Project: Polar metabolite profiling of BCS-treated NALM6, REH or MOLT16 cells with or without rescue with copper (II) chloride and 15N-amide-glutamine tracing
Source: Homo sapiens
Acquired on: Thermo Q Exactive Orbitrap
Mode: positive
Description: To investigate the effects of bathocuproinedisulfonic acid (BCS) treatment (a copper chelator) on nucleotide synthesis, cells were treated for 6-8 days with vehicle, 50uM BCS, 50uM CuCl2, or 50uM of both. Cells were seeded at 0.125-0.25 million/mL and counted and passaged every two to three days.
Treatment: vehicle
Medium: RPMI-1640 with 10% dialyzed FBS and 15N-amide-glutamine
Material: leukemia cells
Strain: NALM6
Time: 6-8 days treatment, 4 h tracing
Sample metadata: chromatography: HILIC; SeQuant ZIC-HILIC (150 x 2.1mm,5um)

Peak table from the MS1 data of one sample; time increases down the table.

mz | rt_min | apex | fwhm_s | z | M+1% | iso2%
152.107 | 3.00 | 1.3e5 | 22 | - | - | -
234.077 | 3.00 | 1.1e5 | 56 | - | - | -
761.987 | 3.00 | 8.7e4 | 21 | - | - | -
142.123 | 3.02 | 5.8e5 | 22 | - | - | -
103.087 | 3.02 | 3.5e5 | 12 | - | - | -
229.154 | 3.02 | 1.0e5 | 78 | - | - | -
90.055 | 3.02 | 1.0e5 | 13 | - | - | -
409.014 | 3.02 | 8.3e4 | 28 | - | - | -
171.102 | 3.02 | 6.3e4 | 13 | - | - | -
188.128 | 3.05 | 6.1e5 | 22 | - | - | -
153.091 | 3.05 | 2.1e5 | 28 | - | - | -
125.096 | 3.05 | 1.6e5 | 19 | - | - | -
202.180 | 3.05 | 1.4e5 | 56 | - | - | -
246.180 | 3.05 | 8.1e4 | 12 | - | - | -
161.165 | 3.05 | 7.3e4 | 46 | - | - | -
210.110 | 3.05 | 7.2e4 | 12 | - | - | -
246.169 | 3.07 | 3.7e5 | 18 | - | - | -
332.330 | 3.07 | 3.7e5 | 56 | 1 | 28 | -
268.959 | 3.07 | 1.5e5 | 45 | - | - | -
461.206 | 3.07 | 8.8e4 | 25 | - | - | -
114.055 | 3.07 | 7.5e4 | 19 | - | - | -
801.615 | 3.07 | 6.6e4 | 15 | - | - | -
174.076 | 3.10 | 2.5e5 | 16 | - | - | -
102.055 | 3.10 | 2.4e5 | 36 | - | - | -
156.066 | 3.10 | 2.0e5 | 105 | - | - | -
120.066 | 3.10 | 1.8e5 | 16 | - | - | -
160.061 | 3.10 | 1.2e5 | 15 | - | - | -
168.011 | 3.10 | 8.9e4 | 19 | - | - | -
215.139 | 3.10 | 7.4e4 | 19 | - | - | -
369.350 | 3.10 | 6.6e4 | 15 | - | - | -
232.081 | 3.12 | 2.9e5 | 19 | - | - | -
132.066 | 3.12 | 1.8e5 | 31 | - | - | -
271.092 | 3.12 | 1.4e5 | 31 | - | - | -
296.059 | 3.12 | 1.1e5 | 13 | - | - | -
72.044 | 3.12 | 9.5e4 | 36 | - | - | -
333.151 | 3.12 | 7.5e4 | 9 | - | - | -
313.102 | 3.15 | 5.3e5 | 19 | 1 | 17 | -
218.083 | 3.15 | 1.2e5 | 13 | - | - | -
198.076 | 3.15 | 1.1e5 | 18 | - | - | -
154.098 | 3.17 | 6.7e5 | 9 | - | - | -
